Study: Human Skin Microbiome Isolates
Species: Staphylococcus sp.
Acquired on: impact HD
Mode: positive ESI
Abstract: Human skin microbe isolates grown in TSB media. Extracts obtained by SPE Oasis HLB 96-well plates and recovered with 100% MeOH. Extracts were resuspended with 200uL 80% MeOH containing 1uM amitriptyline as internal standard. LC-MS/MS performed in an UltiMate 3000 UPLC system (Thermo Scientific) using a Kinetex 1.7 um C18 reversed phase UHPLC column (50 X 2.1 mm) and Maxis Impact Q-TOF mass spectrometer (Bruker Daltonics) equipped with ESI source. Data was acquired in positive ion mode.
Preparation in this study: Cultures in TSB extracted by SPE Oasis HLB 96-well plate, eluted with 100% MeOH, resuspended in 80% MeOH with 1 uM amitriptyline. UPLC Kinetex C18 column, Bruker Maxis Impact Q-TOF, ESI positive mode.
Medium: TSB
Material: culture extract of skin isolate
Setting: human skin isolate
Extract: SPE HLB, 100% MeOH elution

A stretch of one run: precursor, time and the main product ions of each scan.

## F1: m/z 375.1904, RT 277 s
(154.9915, 5)
(179.0310, 11)
(195.0632, 5)
(211.0595, 20)
(212.0637, 3)
(287.0966, 4)
(302.1209, 8)
(319.1245, 12)
(343.1625, 73)
(344.1658, 20)
(345.1637, 5)
(358.1867, 100)
(359.1899, 30)
(360.1878, 6)
(375.1898, 92)

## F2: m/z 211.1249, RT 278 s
(68.0143, 5)
(70.0294, 73)
(72.0087, 5)
(81.0403, 6)
(83.9820, 5)
(86.0632, 22)
(92.9887, 5)
(98.0286, 80)
(110.0308, 5)
(114.0617, 39)
(122.0563, 5)
(122.9971, 7)
(125.0442, 5)
(127.0580, 10)
(137.0438, 6)
(137.0797, 5)
(138.1015, 87)
(148.9886, 11)
(153.0416, 14)
(154.0492, 83)
(155.1306, 16)
(166.0972, 7)
(183.1269, 40)
(209.1059, 5)
(209.1427, 6)
(211.1245, 100)

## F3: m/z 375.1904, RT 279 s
(138.9955, 3)
(154.9920, 4)
(179.0299, 10)
(194.0565, 3)
(195.0645, 5)
(211.0591, 18)
(212.0630, 4)
(302.1205, 8)
(319.1252, 10)
(320.1279, 3)
(343.1623, 79)
(344.1664, 19)
(345.1619, 6)
(358.1865, 100)
(359.1898, 28)
(360.1893, 7)
(375.1899, 85)

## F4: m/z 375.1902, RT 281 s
(84.0465, 4)
(95.0536, 3)
(107.0547, 3)
(110.0420, 4)
(120.0520, 4)
(129.0389, 4)
(129.0778, 3)
(130.0597, 5)
(130.9747, 22)
(148.9860, 14)
(167.0018, 8)
(179.0301, 18)
(194.0564, 4)
(195.0649, 6)
(211.0603, 24)
(212.0624, 4)
(223.0302, 11)
(287.1006, 6)
(302.1166, 7)
(319.1251, 15)
(320.1283, 4)
(343.1617, 61)
(344.1654, 12)
(345.1578, 4)
(358.1877, 100)
(359.1899, 23)
(360.1795, 10)
(375.1901, 96)

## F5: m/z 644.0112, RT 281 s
(84.0469, 6)
(86.0265, 5)
(86.0628, 22)
(120.0521, 100)
(121.0558, 10)
(129.0746, 22)
(130.0592, 6)
(147.0872, 8)
(169.1101, 5)
(171.0560, 5)
(173.1063, 4)
(201.1042, 7)
(217.0804, 4)
(233.1473, 9)
(235.0886, 4)
(261.1438, 4)
(263.0895, 10)
(263.1244, 4)
(289.0860, 5)
(294.1684, 13)
(299.2448, 16)
(307.0990, 8)
(330.1570, 4)
(376.1805, 13)
(377.1880, 3)
(442.2440, 3)
(570.2939, 5)
(644.0129, 4)

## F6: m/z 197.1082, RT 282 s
(70.0296, 36)
(72.0452, 16)
(77.0036, 5)
(91.0233, 19)
(95.0166, 5)
(98.0286, 45)
(98.9429, 4)
(100.0441, 11)
(105.0022, 43)
(109.0350, 4)
(111.9985, 7)
(116.9573, 5)
(119.0208, 20)
(124.0844, 44)
(125.0444, 4)
(126.0501, 4)
(137.0454, 6)
(141.1122, 12)
(148.9869, 6)
(152.0857, 5)
(153.0413, 14)
(154.0490, 100)
(155.0522, 5)
(169.1092, 19)
(170.1125, 4)
(180.0812, 7)
(195.0929, 6)
(197.1075, 28)

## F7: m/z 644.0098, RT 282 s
(84.0472, 9)
(86.0628, 23)
(87.0684, 4)
(120.0522, 100)
(121.0562, 6)
(129.0748, 30)
(130.0578, 8)
(147.0875, 12)
(155.0575, 7)
(171.0543, 8)
(197.1093, 5)
(199.1589, 4)
(201.1031, 10)
(229.1017, 4)
(231.1318, 4)
(233.1473, 10)
(235.0934, 4)
(261.1443, 4)
(263.0875, 14)
(289.0884, 7)
(294.1660, 11)
(299.2460, 13)
(307.0991, 8)
(330.1563, 7)
(376.1795, 24)
(377.1806, 6)
(570.2899, 4)
(644.0165, 4)

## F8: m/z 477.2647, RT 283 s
(70.0294, 9)
(84.0467, 21)
(86.0632, 36)
(104.0222, 15)
(116.0412, 8)
(120.0523, 100)
(121.0553, 14)
(129.0746, 55)
(130.0371, 7)
(130.0586, 12)
(130.9767, 13)
(147.0880, 21)
(201.1037, 9)
(206.0808, 14)
(229.0996, 7)
(233.1446, 14)
(234.1502, 9)
(235.0879, 9)
(251.1044, 18)
(257.1810, 8)
(263.0860, 15)
(294.1687, 13)
(326.1537, 7)
(330.1534, 8)
(376.1773, 17)
(441.2374, 7)
(475.2868, 10)
(475.3144, 8)

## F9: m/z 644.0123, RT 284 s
(84.0469, 12)
(86.0270, 4)
(86.0627, 28)
(104.0233, 6)
(110.0409, 6)
(120.0521, 100)
(121.0533, 4)
(127.0597, 6)
(129.0750, 39)
(130.0597, 6)
(147.0878, 12)
(171.0904, 5)
(201.1050, 5)
(229.1026, 6)
(233.1479, 9)
(235.0914, 7)
(263.0886, 14)
(263.1257, 5)
(289.0880, 7)
(294.1675, 10)
(299.2422, 11)
(307.0977, 9)
(342.1911, 5)
(376.1799, 16)
(377.1779, 4)
(420.1974, 4)
(441.2445, 4)
(644.0065, 4)

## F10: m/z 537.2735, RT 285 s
(70.0292, 23)
(84.0472, 7)
(86.0624, 7)
(110.0402, 12)
(129.0739, 22)
(169.1105, 13)
(197.1014, 5)
(201.1091, 5)
(211.1245, 6)
(217.1144, 7)
(226.1361, 16)
(227.0923, 5)
(233.1115, 7)
(240.1165, 6)
(245.1068, 5)
(263.1243, 36)
(323.1595, 4)
(389.1704, 10)
(423.1638, 7)
(443.1759, 11)
(461.1842, 100)
(462.1827, 20)
(465.1799, 6)
(479.1938, 30)
(480.1971, 6)
(534.3794, 5)
(535.2463, 7)
(535.3351, 6)

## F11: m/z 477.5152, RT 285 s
(70.0287, 12)
(84.0480, 12)
(86.0633, 33)
(104.0235, 8)
(110.0410, 6)
(116.0415, 6)
(120.0519, 100)
(129.0746, 44)
(130.9739, 11)
(136.0480, 8)
(147.0877, 14)
(171.0494, 9)
(171.0845, 6)
(201.1041, 14)
(217.1103, 6)
(229.1037, 8)
(233.1470, 17)
(235.0926, 7)
(249.1068, 6)
(251.1036, 17)
(257.1779, 7)
(263.0884, 8)
(294.1700, 10)
(337.2650, 44)
(338.2670, 9)
(368.1935, 15)
(376.1845, 13)
(475.2985, 11)

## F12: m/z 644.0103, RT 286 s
(84.0462, 10)
(86.0623, 24)
(110.0406, 6)
(120.0523, 100)
(121.0570, 17)
(129.0750, 28)
(130.0592, 9)
(130.0779, 5)
(136.0470, 5)
(143.0918, 6)
(147.0854, 9)
(171.0532, 10)
(201.1040, 12)
(229.1034, 6)
(233.1472, 12)
(235.0895, 8)
(257.1788, 5)
(261.1464, 9)
(263.0864, 14)
(263.1207, 5)
(279.1042, 5)
(289.0870, 9)
(294.1680, 18)
(307.0990, 7)
(330.1553, 6)
(376.1773, 17)
(377.1778, 7)
(644.0075, 7)

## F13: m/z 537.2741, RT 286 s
(70.0290, 6)
(84.0486, 5)
(120.0513, 5)
(129.0730, 9)
(136.0482, 5)
(166.0621, 5)
(169.1105, 6)
(197.1068, 4)
(226.1362, 5)
(245.1126, 3)
(263.1243, 25)
(405.1540, 7)
(423.1658, 9)
(443.1767, 13)
(461.1828, 100)
(462.1875, 21)
(463.1829, 10)
(479.1928, 31)
(480.1947, 10)
(535.2510, 4)

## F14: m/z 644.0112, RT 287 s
(84.0475, 14)
(86.0629, 21)
(115.0565, 7)
(120.0523, 100)
(121.0540, 6)
(129.0748, 33)
(130.0585, 14)
(143.0954, 6)
(147.0889, 9)
(155.0578, 10)
(171.0523, 8)
(201.1045, 11)
(211.1271, 6)
(217.0810, 6)
(233.1486, 16)
(244.1148, 6)
(261.1474, 7)
(263.0902, 17)
(263.1200, 6)
(267.1309, 7)
(279.1019, 7)
(289.0837, 6)
(294.1685, 14)
(300.1522, 6)
(307.0976, 14)
(376.1755, 20)
(441.2430, 8)
(644.0074, 7)

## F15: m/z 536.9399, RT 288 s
(70.0291, 11)
(84.0473, 5)
(110.0414, 8)
(115.0586, 5)
(120.0526, 10)
(129.0747, 11)
(130.9767, 4)
(136.0516, 4)
(169.1111, 10)
(197.1072, 5)
(217.1156, 5)
(226.1379, 6)
(240.1156, 7)
(245.1125, 5)
(263.1230, 22)
(264.1258, 10)
(405.1458, 4)
(423.1637, 4)
(443.1706, 22)
(444.1758, 4)
(461.1828, 100)
(462.1863, 27)
(463.1822, 7)
(479.1933, 34)
(511.2648, 4)
(534.3070, 4)
(534.3812, 8)
(535.3199, 8)

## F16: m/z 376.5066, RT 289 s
(130.9744, 4)
(148.9867, 4)
(223.0275, 3)
(255.2162, 100)
(256.2197, 16)
(320.2460, 5)
(374.3176, 11)

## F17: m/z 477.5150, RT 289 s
(84.0468, 21)
(86.0630, 15)
(103.0223, 9)
(104.0214, 23)
(120.0520, 100)
(125.0705, 8)
(127.0607, 7)
(129.0753, 50)
(130.0581, 12)
(133.0344, 7)
(147.0855, 20)
(206.0781, 15)
(229.0979, 8)
(231.1019, 9)
(233.1469, 18)
(251.1040, 24)
(263.0847, 15)
(267.1358, 7)
(294.1687, 8)
(306.2660, 9)
(330.1541, 11)
(337.2643, 63)
(338.2633, 10)
(348.1917, 10)
(368.1978, 14)
(376.1746, 17)
(377.1825, 9)
(475.3190, 9)

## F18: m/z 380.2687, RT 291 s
(70.0295, 6)
(84.0469, 13)
(86.0645, 6)
(107.0542, 6)
(110.0408, 11)
(120.0524, 17)
(129.0751, 12)
(130.9730, 11)
(132.0746, 7)
(146.0318, 6)
(148.9872, 11)
(155.0507, 7)
(166.9575, 6)
(168.9525, 6)
(178.1104, 6)
(211.1254, 9)
(320.2447, 70)
(321.2465, 21)
(322.2540, 6)
(380.2691, 100)

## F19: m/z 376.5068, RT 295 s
(70.0289, 5)
(98.9431, 3)
(107.0182, 3)
(109.0708, 3)
(110.0407, 4)
(120.0504, 10)
(129.0747, 10)
(130.9748, 16)
(132.0762, 5)
(136.0503, 3)
(148.9862, 15)
(166.9962, 6)
(169.0713, 3)
(223.0310, 15)
(224.0335, 3)
(226.1390, 5)
(255.2169, 100)
(256.2180, 15)
(269.2295, 4)
(318.2272, 14)
(319.2359, 4)
(359.1916, 4)
(374.3178, 7)

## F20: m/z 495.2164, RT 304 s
(70.0302, 4)
(86.0618, 3)
(105.0031, 75)
(106.0060, 9)
(120.0532, 3)
(129.0732, 6)
(136.0508, 3)
(154.9922, 2)
(183.1274, 3)
(195.0626, 4)
(211.0592, 15)
(212.0616, 4)
(269.1467, 2)
(327.2768, 2)
(373.1722, 6)
(422.1440, 3)
(439.1499, 15)
(440.1507, 5)
(475.1971, 4)
(478.2093, 8)
(479.2151, 3)
(493.2787, 3)
(495.2153, 100)

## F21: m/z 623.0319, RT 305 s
(125.9635, 4)
(269.9237, 5)
(287.9353, 3)
(289.9301, 7)
(290.9138, 4)
(329.9478, 4)
(331.9433, 12)
(333.9390, 4)
(351.9511, 9)
(353.9466, 5)
(373.9554, 4)
(393.9631, 22)
(395.9585, 4)
(413.9696, 14)
(415.9658, 13)
(455.9821, 22)
(457.9779, 6)
(475.9891, 22)
(477.9844, 34)
(478.9832, 4)
(540.0037, 100)
(541.0061, 9)
(558.0150, 32)
(559.0168, 3)
(623.0314, 79)

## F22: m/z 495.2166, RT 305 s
(105.0030, 78)
(106.0063, 8)
(110.0410, 2)
(120.0539, 4)
(126.9931, 4)
(129.0746, 4)
(130.9752, 5)
(148.9881, 4)
(195.0654, 6)
(211.0590, 19)
(373.1740, 7)
(374.1804, 5)
(419.1682, 3)
(439.1519, 17)
(440.1564, 5)
(441.1468, 2)
(475.2003, 4)
(478.2077, 6)
(479.2116, 3)
(493.2807, 3)
(495.2141, 100)

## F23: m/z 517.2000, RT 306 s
(120.0517, 8)
(124.9750, 6)
(127.0583, 5)
(130.9740, 10)
(148.9868, 9)
(184.0518, 8)
(187.0118, 6)
(425.1808, 6)
(515.3560, 12)
(517.1990, 100)

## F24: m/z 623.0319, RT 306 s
(269.9218, 5)
(287.9337, 5)
(289.9297, 6)
(290.9142, 5)
(291.9237, 5)
(311.9353, 4)
(329.9468, 4)
(331.9432, 12)
(333.9391, 5)
(351.9508, 10)
(353.9465, 5)
(373.9547, 4)
(391.9669, 3)
(393.9630, 22)
(395.9584, 5)
(413.9707, 14)
(415.9655, 14)
(455.9820, 21)
(457.9798, 6)
(475.9900, 22)
(477.9850, 39)
(540.0038, 100)
(541.0071, 9)
(558.0146, 31)
(623.0316, 82)

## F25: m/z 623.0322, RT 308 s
(125.9635, 4)
(269.9224, 5)
(287.9348, 5)
(289.9307, 7)
(290.9142, 4)
(291.9261, 5)
(329.9467, 4)
(331.9433, 13)
(333.9388, 5)
(351.9504, 9)
(352.9332, 4)
(353.9454, 4)
(373.9565, 4)
(393.9632, 25)
(395.9583, 6)
(413.9702, 15)
(415.9668, 13)
(455.9829, 20)
(457.9790, 6)
(475.9892, 25)
(477.9847, 39)
(478.9812, 4)
(540.0033, 100)
(541.0064, 8)
(558.0143, 35)
(623.0313, 83)

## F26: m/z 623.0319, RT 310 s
(125.9635, 5)
(269.9222, 4)
(274.9184, 4)
(287.9338, 4)
(289.9300, 8)
(290.9145, 5)
(291.9249, 4)
(311.9359, 4)
(329.9469, 5)
(331.9426, 14)
(333.9388, 5)
(351.9513, 10)
(353.9462, 5)
(373.9554, 5)
(391.9679, 4)
(393.9626, 26)
(395.9587, 4)
(413.9704, 17)
(415.9660, 14)
(455.9821, 22)
(457.9789, 7)
(475.9893, 25)
(477.9853, 39)
(478.9832, 4)
(540.0034, 100)
(541.0067, 9)
(558.0148, 32)
(623.0319, 80)

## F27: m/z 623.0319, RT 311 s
(125.9634, 5)
(269.9205, 4)
(287.9333, 5)
(289.9305, 8)
(290.9140, 6)
(291.9258, 4)
(311.9372, 4)
(329.9461, 4)
(331.9431, 15)
(333.9374, 4)
(351.9506, 10)
(353.9456, 5)
(373.9550, 4)
(393.9630, 25)
(395.9606, 5)
(413.9695, 18)
(415.9655, 16)
(455.9819, 21)
(457.9792, 6)
(475.9891, 25)
(477.9850, 43)
(540.0037, 100)
(541.0068, 9)
(558.0146, 33)
(623.0320, 85)

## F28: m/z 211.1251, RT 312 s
(70.0293, 100)
(72.0079, 9)
(86.0640, 29)
(98.0283, 86)
(99.0336, 7)
(105.0031, 9)
(110.0309, 7)
(114.0624, 33)
(127.0579, 6)
(137.0452, 9)
(138.1019, 92)
(139.0997, 7)
(140.1165, 7)
(150.0398, 6)
(152.0438, 6)
(153.0422, 20)
(154.0491, 82)
(155.0512, 10)
(155.1284, 20)
(183.1272, 30)
(194.0966, 8)
(211.1244, 79)

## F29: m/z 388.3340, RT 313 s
(88.0418, 5)
(114.0624, 9)
(132.0749, 75)
(133.0785, 5)
(150.0875, 6)
(283.2491, 100)
(284.2534, 25)
(388.3326, 14)

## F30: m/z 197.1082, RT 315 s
(70.0294, 49)
(72.0444, 7)
(91.0225, 5)
(98.0287, 69)
(111.9980, 11)
(124.0840, 53)
(137.0446, 12)
(141.1122, 17)
(153.0428, 15)
(154.0490, 100)
(155.0485, 6)
(166.9978, 7)
(169.1102, 38)
(195.0916, 6)
(197.1098, 33)

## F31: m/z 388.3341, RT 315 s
(70.0293, 6)
(88.0437, 6)
(114.0612, 10)
(130.9742, 5)
(132.0747, 64)
(133.0790, 7)
(150.0882, 10)
(225.0273, 5)
(283.2482, 100)
(284.2540, 29)
(388.3371, 12)

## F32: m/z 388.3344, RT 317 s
(88.0426, 5)
(114.0617, 10)
(115.0653, 3)
(132.0749, 66)
(133.0778, 6)
(150.0867, 8)
(207.0126, 7)
(223.0439, 11)
(225.0251, 28)
(226.0234, 4)
(227.0266, 3)
(283.2494, 100)
(284.2524, 20)
(299.0505, 7)
(388.3318, 15)

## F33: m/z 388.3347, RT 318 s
(70.0282, 5)
(84.0475, 5)
(114.0645, 8)
(129.0737, 8)
(132.0750, 45)
(133.0767, 6)
(148.9872, 4)
(149.0206, 9)
(150.0243, 4)
(150.0896, 10)
(167.0004, 4)
(207.0127, 7)
(223.0454, 43)
(224.0464, 7)
(225.0248, 100)
(226.0258, 13)
(227.0214, 15)
(281.0406, 4)
(282.0385, 5)
(283.0168, 6)
(283.2484, 81)
(284.2530, 17)
(284.9950, 6)
(285.2584, 5)
(299.0483, 29)
(300.0494, 9)
(301.0508, 6)
(388.3361, 9)

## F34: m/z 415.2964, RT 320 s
(148.9867, 4)
(154.9165, 5)
(172.9321, 7)
(228.9619, 12)
(246.9718, 8)
(295.2509, 4)
(302.9995, 5)
(309.2645, 7)
(415.2969, 100)

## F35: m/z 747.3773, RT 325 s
(86.0643, 3)
(171.0540, 2)
(189.0618, 2)
(194.9815, 3)
(195.0626, 2)
(211.0604, 4)
(244.1115, 2)
(286.1393, 2)
(291.0663, 2)
(315.0881, 2)
(323.1771, 2)
(360.1985, 2)
(362.1127, 2)
(375.2007, 2)
(489.2804, 3)
(517.2673, 2)
(518.2844, 4)
(519.2767, 2)
(520.2922, 2)
(534.2823, 3)
(535.2806, 2)
(537.2961, 6)
(568.2833, 4)
(584.2537, 1)
(691.3159, 2)
(730.3813, 2)
(731.3870, 2)
(747.3776, 100)

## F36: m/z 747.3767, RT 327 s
(195.0634, 4)
(263.1299, 4)
(286.1242, 3)
(353.1480, 3)
(455.1922, 3)
(535.2927, 3)
(537.3031, 7)
(538.3268, 3)
(566.2523, 3)
(568.2814, 5)
(691.3123, 5)
(730.3684, 6)
(745.4296, 3)
(747.3795, 100)

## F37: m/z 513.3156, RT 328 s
(70.0299, 5)
(86.0230, 4)
(96.0573, 5)
(98.9534, 11)
(121.0725, 4)
(123.0892, 5)
(133.0559, 5)
(154.9861, 25)
(173.0001, 12)
(178.0648, 17)
(206.0630, 27)
(211.1268, 6)
(224.0761, 11)
(234.0567, 14)
(252.0694, 15)
(256.2477, 5)
(283.2487, 8)
(311.2838, 19)
(312.2913, 8)
(341.2946, 100)
(342.2966, 47)
(343.3016, 7)
(364.2051, 5)
(455.1975, 4)
(510.3159, 24)
(511.3198, 7)

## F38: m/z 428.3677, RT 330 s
(107.0569, 3)
(109.0710, 4)
(309.2667, 100)
(310.2694, 27)
(311.2749, 7)
(428.3674, 7)

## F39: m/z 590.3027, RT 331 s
(311.2823, 100)
(312.2857, 30)
(510.3463, 5)
(547.2845, 4)

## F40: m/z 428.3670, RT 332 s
(83.0504, 3)
(85.0669, 3)
(95.0550, 3)
(129.0741, 3)
(309.2657, 100)
(310.2704, 21)
(428.3668, 6)

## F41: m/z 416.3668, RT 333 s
(283.2499, 79)
(284.2518, 18)
(297.2658, 100)
(298.2691, 29)
(416.3646, 8)

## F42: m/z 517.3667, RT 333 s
(143.0580, 4)
(171.0545, 3)
(341.2967, 3)
(342.2989, 8)
(514.3579, 2)
(515.2904, 2)
(515.3699, 5)
(517.3680, 100)

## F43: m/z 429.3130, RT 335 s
(71.0487, 4)
(84.0470, 4)
(309.2668, 18)
(310.2687, 8)
(311.2869, 6)
(312.2883, 3)
(325.3181, 3)
(429.3117, 100)

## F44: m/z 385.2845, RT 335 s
(70.0294, 5)
(120.0509, 5)
(157.0751, 6)
(240.1194, 6)
(281.0324, 5)
(283.2480, 31)
(324.3147, 7)
(385.2837, 100)

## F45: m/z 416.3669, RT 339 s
(88.0430, 5)
(114.0620, 9)
(132.0749, 80)
(133.0777, 6)
(150.0872, 4)
(251.0312, 5)
(283.2497, 10)
(311.2821, 100)
(312.2863, 27)
(313.2880, 3)
(416.3657, 18)

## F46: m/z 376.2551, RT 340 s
(86.0262, 16)
(117.0407, 25)
(119.0569, 54)
(120.0599, 4)
(131.0584, 15)
(143.0612, 3)
(145.0758, 100)
(146.0794, 16)
(157.0775, 4)
(159.0930, 43)
(160.0979, 5)
(185.1104, 8)
(376.2544, 6)

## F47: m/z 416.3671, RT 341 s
(70.0289, 4)
(88.0432, 5)
(114.0619, 11)
(132.0749, 83)
(133.0786, 5)
(150.0874, 6)
(251.0302, 5)
(311.2827, 100)
(312.2858, 34)
(313.2887, 3)
(416.3652, 14)

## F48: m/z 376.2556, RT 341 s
(86.0268, 14)
(91.0220, 5)
(117.0411, 22)
(119.0570, 59)
(120.0605, 6)
(131.0585, 16)
(145.0753, 100)
(146.0795, 12)
(157.0760, 3)
(159.0931, 42)
(160.0963, 7)
(171.0942, 4)
(185.1118, 5)
(376.2554, 4)

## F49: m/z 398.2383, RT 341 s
(113.0697, 3)
(129.0775, 2)
(283.2502, 9)
(298.2691, 2)
(396.1576, 3)
(398.2370, 100)

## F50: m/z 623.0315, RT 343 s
(125.9637, 4)
(269.9215, 4)
(287.9342, 5)
(289.9304, 8)
(290.9144, 4)
(291.9260, 4)
(329.9463, 4)
(331.9437, 12)
(333.9381, 4)
(351.9499, 8)
(352.9341, 4)
(353.9446, 4)
(373.9554, 5)
(391.9668, 4)
(393.9632, 23)
(395.9591, 5)
(413.9708, 14)
(415.9658, 13)
(455.9819, 22)
(457.9774, 6)
(475.9880, 23)
(477.9843, 41)
(478.9809, 4)
(540.0033, 100)
(541.0063, 9)
(558.0145, 34)
(623.0316, 85)

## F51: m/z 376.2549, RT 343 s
(86.0264, 17)
(91.0225, 3)
(117.0412, 27)
(119.0565, 62)
(120.0600, 9)
(131.0580, 14)
(143.0591, 5)
(145.0757, 100)
(146.0791, 9)
(157.0759, 4)
(159.0929, 44)
(160.0956, 8)
(185.1110, 4)
(376.2544, 6)
